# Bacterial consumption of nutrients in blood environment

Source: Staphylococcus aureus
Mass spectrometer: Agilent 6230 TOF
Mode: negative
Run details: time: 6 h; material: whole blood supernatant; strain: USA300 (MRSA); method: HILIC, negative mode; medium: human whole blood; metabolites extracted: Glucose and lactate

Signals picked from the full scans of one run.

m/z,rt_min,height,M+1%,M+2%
296.956,13.87,6.8e3,-,-
544.836,13.87,6.8e3,-,-
90.128,13.89,1.6e4,-,-
175.967,13.89,7.4e3,-,-
424.894,13.89,6.4e3,-,-
1023.595,13.89,6.4e3,-,-
235.949,13.90,7.9e3,-,-
446.896,13.90,7.2e3,-,-
112.039,13.92,7.4e3,-,-
466.870,13.94,6.4e3,-,-
262.922,13.94,6.0e3,-,-
514.864,13.95,6.2e3,-,-
216.944,13.97,8.0e3,-,-
171.064,13.97,7.6e3,-,-
232.925,13.99,1.7e4,-,-
368.897,13.99,8.0e3,-,-
326.913,13.99,7.7e3,-,-
1021.605,14.00,1.3e4,-,-
186.969,14.00,6.9e3,-,-
482.865,14.02,8.2e3,-,-
570.827,14.04,6.3e3,-,-
116.927,14.04,6.0e3,-,-
398.898,14.05,7.1e3,-,-
258.926,14.05,6.8e3,-,-
294.947,14.07,6.7e3,-,-
284.929,14.09,7.6e3,-,-
206.962,14.10,6.5e3,-,-
181.975,14.10,6.3e3,-,-
1037.985,14.12,9.3e3,-,-
388.883,14.12,7.5e3,-,-
196.949,14.17,9.3e3,-,-
160.974,14.17,8.7e3,-,-
416.900,14.17,6.5e3,-,-
308.926,14.19,6.7e3,-,-
456.860,14.19,6.2e3,-,-
324.920,14.22,6.4e3,-,-
408.894,14.24,8.2e3,-,-
86.989,14.24,6.2e3,-,-
281.006,14.25,7.5e3,-,-
235.032,14.25,7.2e3,-,-
137.004,14.27,9.3e3,-,-
430.868,14.27,6.3e3,-,-
284.933,14.29,7.3e3,-,-
508.863,14.29,6.7e3,-,-
1021.584,14.30,1.2e4,-,-
235.949,14.30,8.5e3,-,-
266.936,14.30,7.7e3,-,-
296.957,14.30,6.7e3,-,-
334.923,14.32,1.1e4,-,-
216.021,14.32,7.6e3,-,-
216.942,14.34,8.5e3,-,-
1022.567,14.35,9.8e3,-,-
446.893,14.35,7.3e3,-,-
324.917,14.35,6.0e3,-,-
544.835,14.37,6.6e3,-,-
550.845,14.37,6.4e3,-,-
250.957,14.39,8.8e3,-,-
306.926,14.39,8.5e3,-,-
566.826,14.39,6.8e3,-,-
90.128,14.40,1.6e4,-,-
157.008,14.44,1.7e4,-,-
300.911,14.44,1.2e4,-,-
1022.589,14.45,9.5e3,-,-
294.948,14.45,7.3e3,-,-
262.925,14.45,6.8e3,-,-
294.888,14.45,6.7e3,-,-
231.955,14.47,7.8e3,-,-
540.826,14.49,6.6e3,-,-
308.924,14.49,6.2e3,-,-
111.865,14.52,1.3e4,-,-
306.928,14.52,9.4e3,-,-
231.954,14.52,7.2e3,-,-
466.879,14.52,6.0e3,-,-
127.987,14.54,7.3e3,-,-
175.968,14.55,7.5e3,-,-
1038.002,14.57,8.9e3,-,-
400.904,14.57,7.3e3,-,-
222.951,14.59,8.8e3,-,-
135.971,14.60,9.9e3,-,-
213.020,14.60,9.4e3,-,-
240.939,14.60,6.7e3,-,-
194.962,14.62,1.8e4,-,-
192.938,14.65,2.8e4,-,-
255.956,14.65,8.3e3,-,-
476.857,14.65,6.8e3,-,-
284.929,14.69,6.6e3,-,-
250.961,14.70,8.9e3,-,-
258.924,14.72,7.3e3,-,-
416.901,14.72,6.5e3,-,-
128.965,14.74,1.5e4,-,-
368.894,14.74,8.8e3,-,-
290.938,14.75,1.0e4,-,-
326.908,14.75,7.7e3,-,-
514.865,14.75,6.4e3,-,-
116.927,14.75,6.3e3,-,-
129.975,14.77,2.3e4,-,-
232.926,14.77,1.5e4,-,-
398.899,14.77,6.8e3,-,-
524.836,14.79,6.0e3,-,-
362.907,14.80,8.0e3,-,-
400.897,14.80,6.0e3,-,-
466.871,14.80,6.0e3,-,-
175.966,14.82,6.5e3,-,-
232.922,14.84,1.8e4,-,-
90.132,14.84,1.7e4,-,-
178.843,14.84,6.8e3,-,-
258.920,14.84,6.8e3,-,-
281.007,14.84,6.5e3,-,-
302.914,14.84,6.2e3,-,-
150.947,14.85,7.2e3,-,-
284.929,14.85,6.8e3,-,-
514.874,14.85,6.0e3,-,-
222.953,14.87,8.2e3,-,-
508.864,14.87,7.2e3,-,-
308.924,14.87,6.9e3,-,-
196.950,14.89,8.9e3,-,-
466.880,14.90,6.1e3,-,-
90.135,14.92,1.8e4,-,-
544.837,14.92,6.6e3,-,-
181.975,14.92,6.4e3,-,-
240.943,14.94,6.0e3,-,-
296.944,14.95,6.7e3,-,-
324.921,15.00,6.5e3,-,-
1022.558,15.04,1.0e4,-,-
222.955,15.04,8.2e3,-,-
171.063,15.04,6.8e3,-,-
294.888,15.04,6.8e3,-,-
294.947,15.04,6.6e3,-,-
370.896,15.07,6.5e3,-,-
482.868,15.09,9.5e3,-,-
364.917,15.09,7.5e3,-,-
346.901,15.12,6.0e3,-,-
194.963,15.14,1.8e4,-,-
222.949,15.14,7.1e3,-,-
111.862,15.15,1.4e4,-,-
232.923,15.17,1.9e4,-,-
137.003,15.20,8.0e3,-,-
362.903,15.20,7.4e3,-,-
240.941,15.20,6.1e3,-,-
255.956,15.22,7.6e3,-,-
281.005,15.22,6.4e3,-,-
472.849,15.22,6.0e3,-,-
186.970,15.24,7.8e3,-,-
514.868,15.25,6.8e3,-,-
959.994,15.27,7.1e3,-,-
262.922,15.27,6.5e3,-,-
400.901,15.29,7.5e3,-,-
269.130,15.29,6.2e3,-,-
198.962,15.30,7.9e3,-,-
430.865,15.30,6.5e3,-,-
1023.574,15.30,6.4e3,-,-
162.838,15.32,6.1e3,-,-
216.021,15.34,7.7e3,-,-
306.928,15.35,9.4e3,-,-
446.893,15.35,7.5e3,-,-
89.023,15.35,6.7e3,-,-
198.964,15.40,1.1e4,-,-
211.967,15.40,7.0e3,-,-
514.874,15.40,6.6e3,-,-
1038.001,15.42,1.1e4,-,-
255.959,15.45,8.3e3,-,-
160.841,15.45,6.5e3,-,-
602.805,15.45,6.1e3,-,-
232.925,15.47,1.6e4,-,-
94.011,15.47,7.7e3,-,-
416.901,15.47,6.4e3,-,-
1022.580,15.49,9.9e3,-,-
171.064,15.49,7.8e3,-,-
137.006,15.50,9.1e3,-,-
362.932,15.52,8.0e3,-,-
222.949,15.52,6.2e3,-,-
90.131,15.54,1.7e4,-,-
136.863,15.54,8.2e3,-,-
474.862,15.57,7.0e3,-,-
460.868,15.60,6.4e3,-,-
522.838,15.62,6.0e3,-,-
235.032,15.64,7.0e3,-,-
424.893,15.64,6.2e3,-,-
446.884,15.65,6.7e3,-,-
432.871,15.65,6.1e3,-,-
414.884,15.67,1.2e4,-,-
160.974,15.67,1.2e4,-,-
544.837,15.67,7.6e3,-,-
466.874,15.67,7.5e3,-,-
289.939,15.67,6.5e3,-,-
464.851,15.69,6.8e3,-,-
338.903,15.69,6.6e3,-,-
524.838,15.69,6.0e3,-,-
340.924,15.70,8.3e3,-,-
374.903,15.70,6.3e3,-,-
456.860,15.70,6.0e3,-,-
258.922,15.72,1.0e4,-,-
175.964,15.72,8.9e3,-,-
211.964,15.72,6.6e3,-,-
590.810,15.72,6.1e3,-,-
500.849,15.72,6.1e3,-,-
278.919,15.74,7.5e3,-,-
190.932,15.74,7.3e3,-,-
476.857,15.74,7.0e3,-,-
502.854,15.74,6.8e3,-,-
